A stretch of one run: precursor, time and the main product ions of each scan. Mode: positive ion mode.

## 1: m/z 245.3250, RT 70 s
peakList = [(186.215, 1.000), (120.051, 0.752), (217.098, 0.692), (172.072, 0.417), (225.931, 0.394), (227.036, 0.391), (215.122, 0.288), (225.079, 0.270), (196.084, 0.195), (198.959, 0.172), (207.053, 0.169), (228.049, 0.163), (209.041, 0.143), (223.084, 0.131), (183.005, 0.123), (128.949, 0.109), (148.928, 0.108), (144.990, 0.099)]

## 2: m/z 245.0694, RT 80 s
peakList = [(120.097, 1.000), (186.170, 0.674), (217.132, 0.570), (199.977, 0.313), (227.095, 0.260), (214.949, 0.192), (215.170, 0.180), (226.162, 0.180), (174.897, 0.153), (223.742, 0.152), (226.937, 0.142), (225.965, 0.130), (229.169, 0.129), (156.053, 0.127), (189.085, 0.114), (136.022, 0.112), (198.972, 0.107), (169.022, 0.104)]

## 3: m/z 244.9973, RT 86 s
peakList = [(217.131, 1.000), (120.101, 0.983), (186.195, 0.738), (215.066, 0.253), (225.997, 0.246), (224.989, 0.241), (201.090, 0.240), (144.046, 0.168), (224.001, 0.162), (103.139, 0.160), (227.091, 0.151), (199.137, 0.145), (197.114, 0.117), (137.084, 0.115), (209.116, 0.114), (169.150, 0.112), (225.250, 0.106), (200.012, 0.095)]

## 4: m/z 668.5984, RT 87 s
peakList = [(210.113, 1.000), (228.107, 0.397), (196.099, 0.246), (648.857, 0.213), (214.107, 0.208), (541.296, 0.156), (229.046, 0.145), (606.977, 0.142), (640.320, 0.137), (211.182, 0.136), (457.869, 0.105), (514.428, 0.105), (633.430, 0.097), (455.187, 0.095), (538.982, 0.092), (621.995, 0.089), (456.163, 0.085), (594.936, 0.085)]

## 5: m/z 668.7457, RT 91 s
peakList = [(210.091, 1.000), (541.336, 0.430), (228.085, 0.346), (196.054, 0.232), (441.265, 0.218), (542.248, 0.206), (622.198, 0.205), (604.613, 0.151), (635.664, 0.125), (630.834, 0.117), (336.145, 0.115), (649.629, 0.113), (632.926, 0.112), (648.689, 0.111), (620.817, 0.095), (360.169, 0.091), (459.158, 0.090), (623.703, 0.090)]

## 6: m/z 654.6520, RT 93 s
peakList = [(196.066, 1.000), (210.104, 0.802), (214.107, 0.415), (610.210, 0.287), (228.070, 0.241), (636.882, 0.221), (623.308, 0.216), (441.246, 0.214), (427.314, 0.199), (541.141, 0.185), (542.263, 0.172), (527.283, 0.163), (625.928, 0.154), (591.015, 0.152), (236.991, 0.146), (430.067, 0.141), (589.600, 0.130), (609.845, 0.127)]

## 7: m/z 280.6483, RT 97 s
peakList = [(180.005, 1.000), (263.146, 0.147), (182.099, 0.115), (181.045, 0.102), (264.048, 0.083), (153.058, 0.083), (248.056, 0.074), (138.075, 0.073), (137.081, 0.072), (148.982, 0.068), (157.057, 0.062), (166.866, 0.058), (231.070, 0.054), (188.871, 0.046), (261.042, 0.045), (245.123, 0.044), (201.154, 0.042), (179.068, 0.041)]

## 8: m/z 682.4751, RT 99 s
peakList = [(210.057, 1.000), (555.291, 0.897), (228.114, 0.854), (662.767, 0.342), (210.239, 0.249), (649.306, 0.183), (455.225, 0.173), (654.378, 0.137), (328.197, 0.136), (617.960, 0.135), (200.077, 0.134), (646.022, 0.133), (275.960, 0.113), (535.961, 0.109), (438.051, 0.104), (671.086, 0.100), (605.908, 0.100), (606.367, 0.099)]

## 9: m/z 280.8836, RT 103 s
peakList = [(180.023, 1.000), (152.992, 0.137), (137.057, 0.121), (149.043, 0.117), (181.070, 0.107), (147.946, 0.101), (262.057, 0.100), (245.159, 0.089), (163.104, 0.071), (158.094, 0.069), (265.088, 0.067), (249.201, 0.062), (263.918, 0.058), (261.148, 0.057), (263.053, 0.057), (165.030, 0.053), (202.085, 0.048), (170.089, 0.045)]

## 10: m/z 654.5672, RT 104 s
peakList = [(210.087, 1.000), (196.124, 0.778), (214.107, 0.395), (636.723, 0.378), (590.863, 0.362), (228.088, 0.341), (427.246, 0.338), (626.345, 0.312), (527.167, 0.274), (398.053, 0.260), (635.983, 0.250), (299.042, 0.245), (441.150, 0.239), (634.879, 0.232), (591.778, 0.220), (606.785, 0.217), (196.961, 0.209), (432.783, 0.205)]

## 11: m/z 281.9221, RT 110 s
peakList = [(180.027, 1.000), (247.203, 0.352), (265.229, 0.352), (263.202, 0.251), (182.085, 0.111), (149.116, 0.086), (163.142, 0.071), (123.086, 0.070), (137.103, 0.067), (109.101, 0.064), (191.193, 0.061), (181.007, 0.060), (151.058, 0.054), (153.020, 0.053), (196.069, 0.050), (252.067, 0.048), (212.087, 0.045), (169.095, 0.043)]

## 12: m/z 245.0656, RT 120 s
peakList = [(120.088, 1.000), (217.085, 0.510), (201.105, 0.347), (226.996, 0.263), (200.897, 0.185), (187.114, 0.150), (200.010, 0.142), (211.053, 0.138), (215.056, 0.135), (225.064, 0.133), (209.037, 0.122), (198.063, 0.117), (189.116, 0.107), (172.051, 0.106), (163.084, 0.106), (228.115, 0.086), (119.145, 0.081), (143.992, 0.077)]

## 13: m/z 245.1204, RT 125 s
peakList = [(120.099, 1.000), (217.156, 0.442), (186.152, 0.332), (215.151, 0.176), (187.132, 0.148), (164.867, 0.140), (216.820, 0.129), (202.835, 0.121), (215.774, 0.119), (209.034, 0.115), (225.012, 0.113), (143.930, 0.111), (135.084, 0.108), (227.067, 0.087), (161.110, 0.084), (189.164, 0.084), (199.247, 0.083), (225.772, 0.077)]

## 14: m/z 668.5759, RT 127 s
peakList = [(210.110, 1.000), (228.107, 0.661), (196.103, 0.401), (214.072, 0.271), (541.205, 0.223), (620.830, 0.220), (588.623, 0.188), (441.222, 0.181), (455.141, 0.177), (428.191, 0.128), (556.278, 0.117), (454.209, 0.117), (582.908, 0.113), (555.178, 0.112), (440.003, 0.112), (605.799, 0.109), (542.286, 0.108), (606.930, 0.106)]

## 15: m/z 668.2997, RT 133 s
peakList = [(210.161, 1.000), (228.065, 0.533), (541.228, 0.433), (196.169, 0.339), (668.304, 0.301), (214.067, 0.283), (650.856, 0.278), (639.867, 0.268), (633.110, 0.198), (556.335, 0.194), (470.171, 0.194), (200.048, 0.189), (582.928, 0.177), (441.200, 0.176), (616.554, 0.175), (649.673, 0.157), (211.102, 0.145), (455.233, 0.140)]

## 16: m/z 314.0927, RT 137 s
peakList = [(296.255, 1.000), (297.244, 0.112), (268.131, 0.051), (294.262, 0.048), (295.116, 0.044), (277.178, 0.035), (109.064, 0.034), (274.115, 0.029), (280.022, 0.029), (243.157, 0.028), (183.022, 0.027), (145.038, 0.026), (269.021, 0.026), (308.741, 0.026), (284.116, 0.024), (172.205, 0.023), (257.303, 0.022), (279.009, 0.022)]

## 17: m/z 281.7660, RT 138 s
peakList = [(180.022, 1.000), (247.181, 0.424), (265.206, 0.268), (182.051, 0.140), (181.003, 0.122), (263.226, 0.113), (149.107, 0.097), (245.200, 0.093), (163.097, 0.092), (262.175, 0.070), (184.107, 0.064), (133.077, 0.059), (177.128, 0.052), (195.114, 0.050), (226.100, 0.046), (137.015, 0.046), (148.052, 0.045), (153.083, 0.044)]

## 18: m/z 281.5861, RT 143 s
peakList = [(180.016, 1.000), (247.193, 0.442), (265.199, 0.303), (263.128, 0.169), (181.036, 0.126), (152.978, 0.119), (245.122, 0.114), (182.089, 0.108), (135.069, 0.107), (262.013, 0.101), (165.155, 0.096), (121.115, 0.080), (206.944, 0.071), (191.138, 0.068), (177.172, 0.055), (123.118, 0.055), (149.009, 0.052), (252.103, 0.051)]

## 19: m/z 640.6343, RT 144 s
peakList = [(196.068, 1.000), (214.097, 0.924), (427.267, 0.560), (186.035, 0.262), (527.250, 0.207), (623.286, 0.206), (622.586, 0.187), (563.647, 0.183), (460.029, 0.173), (631.647, 0.151), (612.356, 0.143), (607.582, 0.141), (575.975, 0.140), (525.305, 0.133), (381.959, 0.130), (594.637, 0.123), (197.079, 0.120), (215.020, 0.114)]

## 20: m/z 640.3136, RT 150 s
peakList = [(196.045, 1.000), (214.103, 0.608), (427.321, 0.259), (612.297, 0.250), (621.902, 0.218), (214.928, 0.168), (621.159, 0.152), (196.158, 0.141), (579.116, 0.134), (575.868, 0.131), (403.334, 0.131), (527.187, 0.130), (419.303, 0.122), (623.079, 0.119), (576.175, 0.119), (562.612, 0.117), (314.152, 0.111), (413.352, 0.108)]

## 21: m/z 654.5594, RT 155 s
peakList = [(210.079, 1.000), (196.098, 0.880), (634.583, 0.653), (427.279, 0.483), (214.118, 0.472), (618.922, 0.362), (617.014, 0.322), (626.519, 0.320), (613.808, 0.315), (528.243, 0.312), (607.605, 0.255), (228.170, 0.227), (567.803, 0.216), (314.121, 0.210), (527.299, 0.209), (541.159, 0.208), (619.952, 0.204), (441.298, 0.186)]

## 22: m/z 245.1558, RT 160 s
peakList = [(217.091, 1.000), (186.120, 0.447), (120.083, 0.424), (215.114, 0.384), (226.999, 0.362), (225.028, 0.331), (150.995, 0.247), (144.039, 0.229), (134.990, 0.221), (201.155, 0.193), (172.178, 0.163), (161.171, 0.160), (195.960, 0.160), (235.897, 0.151), (182.959, 0.124), (225.147, 0.113), (187.959, 0.105), (242.930, 0.091)]

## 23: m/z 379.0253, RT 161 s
peakList = [(252.121, 1.000), (253.187, 0.915), (157.058, 0.812), (159.100, 0.783), (295.213, 0.735), (293.249, 0.694), (359.915, 0.665), (197.033, 0.660), (309.222, 0.575), (360.952, 0.544), (171.071, 0.496), (172.097, 0.433), (358.994, 0.426), (363.242, 0.417), (284.056, 0.409), (333.987, 0.391), (201.065, 0.389), (251.131, 0.380)]

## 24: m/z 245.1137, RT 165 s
peakList = [(217.064, 1.000), (120.062, 0.990), (186.218, 0.758), (214.971, 0.312), (107.053, 0.259), (188.892, 0.232), (226.998, 0.210), (199.914, 0.190), (223.209, 0.175), (172.963, 0.162), (134.022, 0.146), (182.116, 0.141), (187.178, 0.135), (133.143, 0.134), (226.131, 0.130), (183.959, 0.125), (229.020, 0.121), (109.147, 0.111)]

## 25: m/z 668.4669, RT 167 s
peakList = [(210.135, 1.000), (650.562, 0.267), (228.093, 0.254), (542.312, 0.237), (640.273, 0.236), (196.064, 0.225), (540.897, 0.175), (604.299, 0.166), (651.219, 0.160), (441.135, 0.129), (605.893, 0.127), (604.887, 0.119), (550.135, 0.119), (455.395, 0.114), (613.705, 0.113), (541.155, 0.112), (649.895, 0.112), (525.334, 0.106)]

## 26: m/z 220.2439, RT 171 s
peakList = [(202.053, 1.000), (161.094, 0.975), (201.078, 0.367), (145.053, 0.196), (192.033, 0.146), (185.084, 0.143), (176.959, 0.137), (116.022, 0.130), (209.960, 0.110), (158.990, 0.101), (163.022, 0.080), (178.053, 0.074), (147.110, 0.059), (182.990, 0.057), (200.021, 0.056), (177.190, 0.047), (149.163, 0.037), (176.083, 0.031)]

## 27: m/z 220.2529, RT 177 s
peakList = [(202.140, 1.000), (161.059, 0.373), (201.103, 0.343), (203.115, 0.248), (177.116, 0.208), (178.092, 0.175), (200.139, 0.160), (123.116, 0.122), (199.897, 0.080), (184.147, 0.073), (174.143, 0.035), (179.083, 0.029)]

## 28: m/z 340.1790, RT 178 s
peakList = [(255.010, 1.000), (321.070, 0.125), (207.064, 0.119), (296.244, 0.115), (322.108, 0.105), (256.090, 0.086), (205.987, 0.069), (109.113, 0.060), (319.986, 0.059), (303.216, 0.058), (322.999, 0.056), (312.231, 0.055), (292.965, 0.050), (309.926, 0.047), (271.116, 0.044), (323.979, 0.044), (265.263, 0.039), (321.246, 0.036)]

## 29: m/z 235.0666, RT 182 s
peakList = [(217.043, 1.000), (199.159, 0.821), (131.092, 0.736), (143.081, 0.666), (159.026, 0.444), (147.061, 0.440), (214.993, 0.429), (191.071, 0.413), (187.029, 0.386), (161.145, 0.377), (105.071, 0.370), (189.185, 0.349), (173.126, 0.346), (215.910, 0.338), (174.994, 0.282), (205.022, 0.247), (151.106, 0.243), (153.081, 0.239)]

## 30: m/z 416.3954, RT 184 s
peakList = [(245.101, 1.000), (228.078, 0.397), (397.093, 0.368), (401.238, 0.211), (246.094, 0.134), (370.041, 0.125), (154.052, 0.098), (397.987, 0.091), (182.110, 0.087), (342.766, 0.081), (398.156, 0.076), (399.275, 0.073), (172.069, 0.072), (376.053, 0.068), (371.131, 0.065), (405.210, 0.065), (399.092, 0.060), (215.012, 0.058)]

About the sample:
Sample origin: Fungi
MS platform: amaZon X
Preparation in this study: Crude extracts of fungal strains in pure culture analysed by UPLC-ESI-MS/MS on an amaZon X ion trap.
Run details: method: UPLC-ESI-MS/MS, amaZon X; setting: root endosphere isolate; material: crude extract of pure fungal culture
Data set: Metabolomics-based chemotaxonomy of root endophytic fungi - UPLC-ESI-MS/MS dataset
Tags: Endophytes, Fungi
